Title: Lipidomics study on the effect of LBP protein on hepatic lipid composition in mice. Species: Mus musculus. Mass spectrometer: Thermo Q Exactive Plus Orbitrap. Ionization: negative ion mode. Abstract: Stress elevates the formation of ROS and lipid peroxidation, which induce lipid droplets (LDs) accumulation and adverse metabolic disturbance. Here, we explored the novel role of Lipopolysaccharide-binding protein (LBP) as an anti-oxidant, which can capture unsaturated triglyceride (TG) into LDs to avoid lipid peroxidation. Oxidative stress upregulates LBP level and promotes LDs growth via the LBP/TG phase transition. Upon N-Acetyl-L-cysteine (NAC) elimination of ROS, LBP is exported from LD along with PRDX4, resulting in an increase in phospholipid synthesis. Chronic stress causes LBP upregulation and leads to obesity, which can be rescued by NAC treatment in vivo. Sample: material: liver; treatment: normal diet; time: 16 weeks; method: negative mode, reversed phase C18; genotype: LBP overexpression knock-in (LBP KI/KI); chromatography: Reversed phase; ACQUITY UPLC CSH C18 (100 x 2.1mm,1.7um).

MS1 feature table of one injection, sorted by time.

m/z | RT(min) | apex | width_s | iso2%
303.1429 | 6.39 | 3.9e4 | 20 | -
969.0119 | 6.41 | 7.8e4 | 5 | -
587.2360 | 6.46 | 5.9e4 | 27 | -
724.8046 | 6.46 | 5.3e4 | 75 | -
506.3324 | 6.48 | 6.4e4 | 16 | -
526.8644 | 6.48 | 5.9e4 | 49 | -
832.5329 | 6.50 | 1.1e5 | 6 | -
624.8649 | 6.50 | 8.3e4 | 130 | -
790.5623 | 6.50 | 6.1e4 | 7 | -
401.9231 | 6.50 | 4.6e4 | 45 | -
743.4833 | 6.52 | 6.4e4 | 6 | -
672.4454 | 6.52 | 5.6e4 | 5 | -
488.8904 | 6.55 | 7.0e4 | 60 | -
490.9291 | 6.55 | 3.9e4 | 12 | -
572.8498 | 6.57 | 9.5e4 | 142 | -
376.9009 | 6.57 | 6.6e4 | 61 | -
293.2103 | 6.57 | 6.1e4 | 27 | -
640.8378 | 6.59 | 7.6e4 | 47 | -
712.8340 | 6.59 | 6.6e4 | 178 | -
770.7950 | 6.59 | 4.9e4 | 35 | -
215.0633 | 6.59 | 4.1e4 | 37 | -
714.8390 | 6.59 | 4.0e4 | 24 | -
793.4978 | 6.64 | 9.4e4 | 12 | -
796.7957 | 6.64 | 4.5e4 | 8 | -
301.5413 | 6.64 | 4.4e4 | 30 | -
867.5137 | 6.66 | 1.5e5 | 7 | -
360.9718 | 6.66 | 3.9e4 | 68 | -
530.8627 | 6.68 | 2.0e5 | 281 | -
854.4929 | 6.68 | 9.5e4 | 12 | -
843.5127 | 6.68 | 5.6e4 | 8 | -
395.9057 | 6.68 | 5.1e4 | 35 | -
214.9521 | 6.68 | 4.6e4 | 18 | -
469.9104 | 6.68 | 4.0e4 | 26 | -
436.8744 | 6.71 | 1.2e5 | 178 | -
404.9266 | 6.71 | 6.2e4 | 112 | -
285.9066 | 6.71 | 6.1e4 | 61 | -
692.8515 | 6.71 | 5.5e4 | 130 | -
238.9299 | 6.73 | 1.0e5 | 158 | -
805.4832 | 6.73 | 6.9e4 | 9 | -
604.8686 | 6.73 | 6.7e4 | 81 | -
786.8382 | 6.73 | 4.9e4 | 77 | -
616.4589 | 6.75 | 4.9e4 | 5 | -
428.9587 | 6.75 | 3.9e4 | 19 | -
574.4479 | 6.77 | 3.2e5 | 7 | -
510.8781 | 6.77 | 1.1e5 | 119 | -
275.8779 | 6.77 | 4.0e4 | 33 | -
769.4982 | 6.80 | 1.7e5 | 7 | -
514.8157 | 6.80 | 4.0e4 | 18 | -
923.4866 | 6.82 | 1.0e5 | 8 | -
446.8286 | 6.82 | 3.9e4 | 130 | -
504.8619 | 6.84 | 1.1e5 | 113 | -
905.5142 | 6.84 | 8.3e4 | 9 | -
991.4730 | 6.84 | 5.3e4 | 5 | -
754.8205 | 6.84 | 4.3e4 | 15 | -
587.6865 | 6.87 | 4.4e4 | 8 | -
686.8341 | 6.91 | 6.0e4 | 121 | -
792.7917 | 6.93 | 4.7e4 | 32 | -
262.7670 | 6.93 | 4.4e4 | 79 | -
574.4480 | 6.96 | 2.8e5 | 8 | -
618.4742 | 6.96 | 2.7e5 | 5 | -
520.8480 | 6.96 | 7.1e4 | 27 | -
336.9392 | 6.96 | 5.3e4 | 125 | -
646.8525 | 6.96 | 4.6e4 | 91 | -
374.9041 | 6.98 | 1.3e5 | 113 | -
400.9064 | 6.98 | 8.8e4 | 143 | -
404.8793 | 6.98 | 6.5e4 | 57 | -
498.9122 | 6.98 | 6.2e4 | 76 | -
830.4931 | 7.00 | 1.1e5 | 9 | -
332.9195 | 7.00 | 7.2e4 | 130 | -
899.4853 | 7.00 | 7.0e4 | 11 | -
796.5092 | 7.00 | 5.2e4 | 11 | -
311.9322 | 7.00 | 4.4e4 | 246 | -
574.8467 | 7.00 | 4.4e4 | 37 | -
404.1018 | 7.00 | 3.8e4 | 12 | -
598.8506 | 7.02 | 1.4e5 | 189 | -
578.8656 | 7.02 | 6.6e4 | 125 | -
299.2207 | 7.02 | 4.4e4 | 48 | -
469.9104 | 7.02 | 4.1e4 | 32 | -
656.8819 | 7.05 | 9.3e4 | 64 | -
511.8495 | 7.05 | 4.5e4 | 113 | -
556.8775 | 7.07 | 8.2e4 | 158 | -
949.5020 | 7.07 | 6.3e4 | 12 | -
276.7973 | 7.09 | 2.0e5 | 80 | -
923.4862 | 7.09 | 1.8e5 | 7 | -
991.4720 | 7.09 | 8.8e4 | 9 | -
262.8780 | 7.09 | 7.9e4 | 92 | -
588.6876 | 7.09 | 7.6e4 | 64 | -
272.2295 | 7.09 | 5.6e4 | 246 | -
574.4478 | 7.11 | 1.5e5 | 7 | -
616.4581 | 7.11 | 4.0e4 | 5 | -
822.5251 | 7.14 | 3.3e5 | 7 | -
862.5768 | 7.14 | 7.2e4 | 11 | -
872.5406 | 7.16 | 1.3e5 | 9 | -
442.8914 | 7.16 | 1.2e5 | 133 | -
890.5120 | 7.16 | 6.0e4 | 8 | -
225.8955 | 7.16 | 4.6e4 | 140 | -
211.8808 | 7.18 | 1.8e5 | 112 | -
468.8934 | 7.18 | 1.2e5 | 87 | -
704.4462 | 7.18 | 7.6e4 | 7 | -
262.1359 | 7.18 | 5.8e4 | 60 | -
